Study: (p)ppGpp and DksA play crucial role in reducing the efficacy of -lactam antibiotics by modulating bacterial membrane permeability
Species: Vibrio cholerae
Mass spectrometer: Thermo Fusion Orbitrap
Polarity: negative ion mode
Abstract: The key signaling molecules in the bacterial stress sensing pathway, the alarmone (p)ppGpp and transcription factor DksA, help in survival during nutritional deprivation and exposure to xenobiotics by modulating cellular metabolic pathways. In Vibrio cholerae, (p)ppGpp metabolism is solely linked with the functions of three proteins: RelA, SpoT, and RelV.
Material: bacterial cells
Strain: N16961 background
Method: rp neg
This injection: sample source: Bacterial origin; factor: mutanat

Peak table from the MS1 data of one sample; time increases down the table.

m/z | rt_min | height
386.0162 | 0.82 | 8.5e3
159.8600 | 0.82 | 6.7e3
241.7936 | 0.82 | 6.6e3
155.0098 | 0.85 | 3.5e4
135.9019 | 0.85 | 3.4e4
127.8701 | 0.85 | 2.9e4
390.0324 | 0.85 | 2.0e4
524.9393 | 0.85 | 1.6e4
144.9673 | 0.85 | 1.5e4
590.0796 | 0.85 | 1.5e4
130.9440 | 0.85 | 1.4e4
646.9528 | 0.85 | 1.3e4
91.0139 | 0.85 | 1.3e4
124.8944 | 0.85 | 1.2e4
658.9863 | 0.85 | 1.2e4
482.1871 | 0.85 | 1.1e4
199.0013 | 0.85 | 1.0e4
137.8989 | 0.85 | 1.0e4
128.8813 | 0.85 | 9.1e3
219.8627 | 0.85 | 9.1e3
279.7673 | 0.85 | 8.5e3
172.8712 | 0.85 | 7.7e3
90.9937 | 0.85 | 6.8e3
126.8899 | 0.85 | 5.7e3
112.0402 | 0.85 | 5.6e3
130.8782 | 0.85 | 5.5e3
126.8913 | 0.85 | 4.0e3
185.8454 | 0.88 | 2.7e4
216.8220 | 0.88 | 2.4e4
119.0348 | 0.88 | 2.1e4
178.8804 | 0.88 | 2.0e4
170.8708 | 0.88 | 1.8e4
295.8530 | 0.88 | 1.7e4
293.8560 | 0.88 | 1.7e4
177.8448 | 0.88 | 1.7e4
177.9129 | 0.88 | 1.4e4
200.8511 | 0.88 | 1.4e4
224.8084 | 0.88 | 1.3e4
172.8678 | 0.88 | 1.3e4
189.8707 | 0.88 | 1.1e4
196.9439 | 0.88 | 1.1e4
126.8808 | 0.88 | 8.4e3
604.0716 | 0.88 | 7.3e3
638.0055 | 0.88 | 6.8e3
181.9472 | 0.88 | 5.4e3
230.8432 | 0.91 | 3.4e4
227.8945 | 0.91 | 3.3e4
217.9919 | 0.91 | 3.1e4
280.8256 | 0.91 | 3.0e4
180.8996 | 0.91 | 2.8e4
164.9273 | 0.91 | 2.6e4
164.9570 | 0.91 | 2.5e4
192.9700 | 0.91 | 2.2e4
203.8444 | 0.91 | 2.1e4
187.8736 | 0.91 | 1.8e4
136.9097 | 0.91 | 1.7e4
223.8995 | 0.91 | 1.7e4
232.9394 | 0.91 | 1.7e4
212.9549 | 0.91 | 1.6e4
71.0137 | 0.91 | 1.5e4
199.8994 | 0.91 | 1.4e4
252.9733 | 0.91 | 1.4e4
222.9837 | 0.91 | 1.3e4
91.0136 | 0.91 | 1.1e4
154.9961 | 0.91 | 1.0e4
148.9496 | 0.91 | 7.8e3
189.8614 | 0.91 | 7.7e3
216.9668 | 0.91 | 6.6e3
269.8452 | 0.91 | 6.6e3
410.0275 | 0.91 | 6.1e3
289.8904 | 0.91 | 5.3e3
184.8956 | 0.91 | 3.9e3
199.0377 | 0.94 | 3.1e4
155.8740 | 0.94 | 1.9e4
253.8269 | 0.94 | 1.8e4
122.8940 | 0.94 | 1.6e4
226.8241 | 0.94 | 1.2e4
283.9028 | 0.94 | 1.1e4
182.9000 | 0.94 | 1.1e4
166.9243 | 0.94 | 8.1e3
73.9704 | 0.94 | 7.8e3
182.8967 | 0.94 | 7.7e3
234.8558 | 0.94 | 7.5e3
211.9180 | 0.94 | 5.4e3
138.9067 | 0.94 | 5.1e3
138.8915 | 0.94 | 5.0e3
187.9418 | 0.97 | 2.6e4
201.0017 | 0.97 | 2.2e4
457.0505 | 0.97 | 1.8e4
233.0304 | 0.97 | 1.8e4
256.8221 | 0.97 | 1.7e4
258.8192 | 0.97 | 1.4e4
261.8134 | 0.97 | 1.3e4
232.8587 | 0.97 | 1.2e4
234.9395 | 0.97 | 8.1e3
501.9122 | 0.97 | 6.9e3
342.8250 | 0.97 | 6.5e3
479.0323 | 0.97 | 6.5e3
260.8162 | 0.97 | 6.4e3
271.8764 | 1.00 | 3.3e4
301.0179 | 1.00 | 3.1e4
469.0503 | 1.00 | 2.4e4
305.8560 | 1.00 | 2.1e4
118.9267 | 1.00 | 1.7e4
241.8922 | 1.00 | 1.6e4
224.9549 | 1.00 | 1.5e4
307.8525 | 1.00 | 1.4e4
345.0108 | 1.00 | 1.3e4
331.9476 | 1.00 | 1.2e4
264.9733 | 1.00 | 1.1e4
227.9369 | 1.00 | 1.1e4
362.8756 | 1.00 | 1.1e4
421.9457 | 1.00 | 1.0e4
217.9520 | 1.00 | 1.0e4
323.0003 | 1.00 | 1.0e4
234.9103 | 1.00 | 8.4e3
242.9912 | 1.00 | 7.7e3
273.8735 | 1.00 | 6.2e3
172.0727 | 1.00 | 5.8e3
408.0065 | 1.00 | 5.2e3
257.8567 | 1.00 | 4.2e3
286.9552 | 1.00 | 3.9e3
313.0180 | 1.03 | 2.7e4
175.0247 | 1.03 | 2.1e4
279.9081 | 1.03 | 1.6e4
204.9700 | 1.03 | 1.3e4
228.9668 | 1.03 | 1.2e4
343.9476 | 1.03 | 9.1e3
312.9267 | 1.03 | 6.1e3
138.8900 | 1.03 | 4.8e3
144.9432 | 1.03 | 4.8e3
329.8904 | 1.03 | 4.5e3
73.0293 | 1.03 | 4.4e3
251.9131 | 1.03 | 3.4e3
244.9394 | 1.06 | 2.7e4
221.9469 | 1.06 | 1.8e4
227.1038 | 1.06 | 1.2e4
157.8722 | 1.06 | 8.3e3
145.9416 | 1.06 | 7.7e3
200.9497 | 1.06 | 7.6e3
391.9005 | 1.06 | 7.3e3
136.8628 | 1.06 | 7.2e3
200.9339 | 1.06 | 5.7e3
306.9270 | 1.06 | 4.6e3
143.8651 | 1.06 | 4.2e3
229.9919 | 1.08 | 3.5e4
234.9837 | 1.08 | 2.7e4
482.1023 | 1.08 | 1.8e4
285.9424 | 1.08 | 1.5e4
260.9943 | 1.08 | 1.2e4
232.9885 | 1.08 | 1.1e4
251.9740 | 1.08 | 1.1e4
246.9396 | 1.08 | 1.0e4
339.9193 | 1.08 | 1.0e4
98.9557 | 1.08 | 9.6e3
261.9420 | 1.08 | 8.5e3
267.9291 | 1.08 | 8.5e3
210.8673 | 1.08 | 8.0e3
188.9331 | 1.08 | 6.7e3
146.9610 | 1.08 | 6.2e3
248.9350 | 1.08 | 4.8e3
309.8797 | 1.08 | 4.5e3
168.8361 | 1.08 | 3.9e3
514.0595 | 1.11 | 2.4e4
306.0499 | 1.11 | 1.7e4
490.8175 | 1.11 | 7.3e3
316.0231 | 1.11 | 5.9e3
264.0727 | 1.14 | 2.3e4
146.0821 | 1.14 | 2.1e4
369.0220 | 1.14 | 1.4e4
461.9761 | 1.14 | 9.7e3
232.9351 | 1.14 | 6.5e3
536.8230 | 1.14 | 6.4e3
340.9932 | 1.14 | 5.7e3
118.9325 | 1.14 | 5.7e3
348.0372 | 1.14 | 4.8e3
554.8334 | 1.14 | 3.7e3
243.0624 | 1.17 | 3.4e4
134.0471 | 1.17 | 3.4e4
709.1140 | 1.17 | 3.2e4
114.9339 | 1.17 | 2.8e4
482.0309 | 1.17 | 2.7e4
444.0330 | 1.17 | 2.2e4
133.0154 | 1.17 | 2.1e4
371.0919 | 1.17 | 1.8e4
363.0480 | 1.17 | 1.6e4
506.9735 | 1.17 | 1.5e4
406.0117 | 1.17 | 1.5e4
731.0962 | 1.17 | 8.6e3
430.0174 | 1.17 | 8.5e3
447.9811 | 1.17 | 7.8e3
444.0234 | 1.17 | 7.6e3
493.9867 | 1.17 | 7.3e3
462.0251 | 1.17 | 7.2e3
594.1571 | 1.17 | 6.3e3
486.9841 | 1.17 | 6.2e3
209.9354 | 1.17 | 5.1e3
215.1150 | 1.17 | 4.7e3
409.0516 | 1.20 | 3.2e4
431.0336 | 1.20 | 3.0e4
161.0455 | 1.20 | 2.2e4
221.0668 | 1.20 | 2.1e4
512.9605 | 1.20 | 1.9e4
286.0171 | 1.20 | 1.6e4
715.1011 | 1.20 | 1.5e4
490.9785 | 1.20 | 1.3e4
187.0724 | 1.20 | 8.5e3
476.0139 | 1.20 | 8.4e3
434.9441 | 1.20 | 7.2e3
466.0149 | 1.20 | 5.6e3
531.2424 | 1.20 | 5.4e3
445.9571 | 1.20 | 4.5e3
504.0129 | 1.20 | 4.2e3
196.9218 | 1.20 | 4.0e3
472.0019 | 1.23 | 7.4e3
149.0454 | 1.23 | 5.9e3
185.0568 | 1.23 | 5.8e3
291.8839 | 1.23 | 3.1e3
146.9829 | 1.26 | 3.2e4
204.9935 | 1.26 | 2.8e4
458.0697 | 1.26 | 2.3e4
188.9492 | 1.26 | 2.3e4
218.9824 | 1.26 | 2.3e4
223.9181 | 1.26 | 2.1e4
283.9295 | 1.26 | 2.0e4
229.9525 | 1.26 | 1.9e4
176.9982 | 1.26 | 8.6e3
410.0276 | 1.26 | 8.2e3
540.9610 | 1.26 | 6.6e3
345.9772 | 1.26 | 4.1e3
190.8884 | 1.26 | 4.0e3
234.0621 | 1.29 | 2.3e4
269.0757 | 1.29 | 1.1e4
250.9370 | 1.29 | 9.2e3
248.9220 | 1.29 | 9.1e3
205.0653 | 1.29 | 8.2e3
91.2347 | 1.29 | 4.7e3
161.9135 | 1.29 | 3.9e3
177.9570 | 1.29 | 3.1e3
132.8677 | 1.32 | 3.0e4
113.0242 | 1.32 | 1.9e4
148.0436 | 1.32 | 1.5e4
439.0964 | 1.32 | 8.7e3
205.0232 | 1.32 | 5.4e3
93.0456 | 1.32 | 5.3e3
328.0587 | 1.35 | 2.8e4
148.9187 | 1.35 | 1.8e4
118.0508 | 1.35 | 1.7e4
430.0383 | 1.35 | 1.3e4
197.8898 | 1.35 | 1.3e4
249.0552 | 1.35 | 1.2e4
103.9200 | 1.35 | 1.1e4
308.0989 | 1.35 | 1.0e4
218.0671 | 1.35 | 9.9e3
237.9078 | 1.35 | 5.9e3
147.9628 | 1.35 | 5.7e3
282.8664 | 1.38 | 3.5e4
284.8635 | 1.38 | 2.8e4
292.8953 | 1.38 | 2.4e4
179.9833 | 1.38 | 2.3e4
344.8747 | 1.38 | 2.2e4
251.9828 | 1.38 | 1.3e4
257.9998 | 1.38 | 1.3e4
236.9993 | 1.38 | 1.3e4
303.9360 | 1.38 | 1.1e4
166.0509 | 1.38 | 1.0e4
302.9241 | 1.38 | 8.8e3
102.9333 | 1.38 | 8.6e3
256.0045 | 1.38 | 8.4e3
325.0892 | 1.38 | 6.2e3
207.9761 | 1.38 | 5.7e3
253.9896 | 1.38 | 5.2e3
168.9489 | 1.38 | 5.0e3
146.9340 | 1.38 | 4.7e3
350.8586 | 1.38 | 4.2e3
215.0174 | 1.41 | 2.6e4
284.9579 | 1.41 | 1.9e4
294.8923 | 1.41 | 1.7e4
267.9552 | 1.41 | 1.6e4
232.0076 | 1.41 | 1.6e4
169.0118 | 1.41 | 1.4e4
246.9550 | 1.41 | 9.9e3
204.9886 | 1.41 | 9.7e3
452.0204 | 1.41 | 9.1e3
447.0286 | 1.41 | 8.3e3
208.9317 | 1.41 | 7.8e3
240.9240 | 1.41 | 6.9e3
85.0293 | 1.41 | 6.8e3
116.9207 | 1.41 | 5.9e3
240.0491 | 1.41 | 5.8e3
528.9555 | 1.41 | 5.5e3
248.9552 | 1.41 | 5.1e3
216.9935 | 1.41 | 4.2e3
230.9824 | 1.41 | 4.2e3
177.8447 | 1.41 | 3.4e3
158.0457 | 1.41 | 3.4e3
385.0169 | 1.41 | 3.1e3
262.9119 | 1.44 | 5.9e3
201.9570 | 1.44 | 5.4e3
680.1006 | 1.44 | 4.6e3
368.9996 | 1.44 | 3.7e3
554.0781 | 1.47 | 1.3e4
203.1038 | 1.47 | 8.8e3
155.0349 | 1.47 | 6.3e3
173.0068 | 1.47 | 2.9e3
194.9243 | 1.50 | 2.2e4
163.9413 | 1.50 | 2.1e4
199.9414 | 1.50 | 2.0e4
156.0301 | 1.50 | 1.5e4
123.9463 | 1.50 | 1.0e4
184.9547 | 1.50 | 9.8e3
148.9389 | 1.50 | 8.5e3
260.9835 | 1.50 | 7.5e3
194.8557 | 1.50 | 5.2e3
226.8240 | 1.50 | 4.8e3
172.8301 | 1.50 | 4.5e3
347.8955 | 1.50 | 4.1e3
341.9084 | 1.50 | 3.3e3
216.8804 | 1.53 | 2.3e4
248.9785 | 1.53 | 1.7e4
205.9359 | 1.53 | 1.7e4
261.9420 | 1.53 | 1.1e4
447.8937 | 1.53 | 6.1e3
246.8645 | 1.53 | 6.1e3
167.0210 | 1.53 | 5.3e3
320.8865 | 1.53 | 4.6e3
213.0017 | 1.56 | 3.3e4
171.0298 | 1.56 | 2.1e4
435.9585 | 1.56 | 1.9e4
243.0624 | 1.56 | 1.5e4
287.9416 | 1.56 | 1.3e4
290.9451 | 1.56 | 1.2e4
312.9269 | 1.56 | 1.1e4
434.8593 | 1.56 | 1.0e4
90.9934 | 1.56 | 1.0e4
292.9451 | 1.56 | 1.0e4
274.9723 | 1.56 | 1.0e4
285.9425 | 1.56 | 8.4e3
374.9145 | 1.56 | 7.8e3
416.8469 | 1.56 | 7.5e3
379.9062 | 1.56 | 6.5e3
117.9357 | 1.56 | 4.9e3
146.9312 | 1.56 | 4.6e3
174.8871 | 1.56 | 4.0e3
191.0522 | 1.56 | 3.9e3
275.9975 | 1.59 | 2.6e4
279.9080 | 1.59 | 2.6e4
221.0667 | 1.59 | 2.1e4
161.0455 | 1.59 | 2.0e4
222.8299 | 1.59 | 1.8e4
405.0289 | 1.59 | 1.8e4
241.8991 | 1.59 | 1.7e4
282.8412 | 1.59 | 1.5e4
306.9271 | 1.59 | 1.1e4
257.0435 | 1.59 | 1.1e4
232.9885 | 1.59 | 9.2e3
149.0454 | 1.59 | 8.7e3
270.9605 | 1.59 | 8.2e3
425.9118 | 1.59 | 8.0e3
284.0625 | 1.59 | 7.7e3
314.9271 | 1.59 | 6.6e3
427.0107 | 1.59 | 6.5e3
250.9756 | 1.59 | 6.3e3
479.9222 | 1.59 | 5.9e3
157.9671 | 1.59 | 5.9e3
245.1144 | 1.59 | 5.4e3
247.8925 | 1.59 | 5.2e3
502.8469 | 1.59 | 5.0e3
389.8620 | 1.59 | 5.0e3
328.9709 | 1.59 | 4.6e3
286.9084 | 1.59 | 4.6e3
102.0276 | 1.59 | 4.5e3
330.8994 | 1.59 | 4.2e3
391.8879 | 1.59 | 4.0e3
291.8837 | 1.59 | 3.7e3
259.8778 | 1.59 | 3.3e3
297.9795 | 1.62 | 1.3e4
189.9316 | 1.62 | 1.3e4
231.8714 | 1.62 | 1.2e4
209.9190 | 1.62 | 1.2e4
348.9767 | 1.62 | 9.1e3
267.9289 | 1.62 | 7.9e3
141.8679 | 1.62 | 7.5e3
292.8702 | 1.62 | 5.0e3
319.9839 | 1.62 | 4.8e3
364.0383 | 1.62 | 3.8e3
304.8696 | 1.62 | 3.2e3
348.8593 | 1.65 | 1.4e4
260.9165 | 1.65 | 1.3e4
129.9362 | 1.65 | 1.2e4
136.8630 | 1.65 | 9.9e3
328.9039 | 1.65 | 9.3e3
377.8440 | 1.65 | 5.4e3
193.0354 | 1.65 | 4.9e3
115.0147 | 1.65 | 4.7e3
329.8387 | 1.65 | 4.0e3
90.9926 | 1.67 | 1.3e4
309.8565 | 1.67 | 1.2e4
269.8452 | 1.67 | 7.7e3
162.8933 | 1.67 | 6.8e3
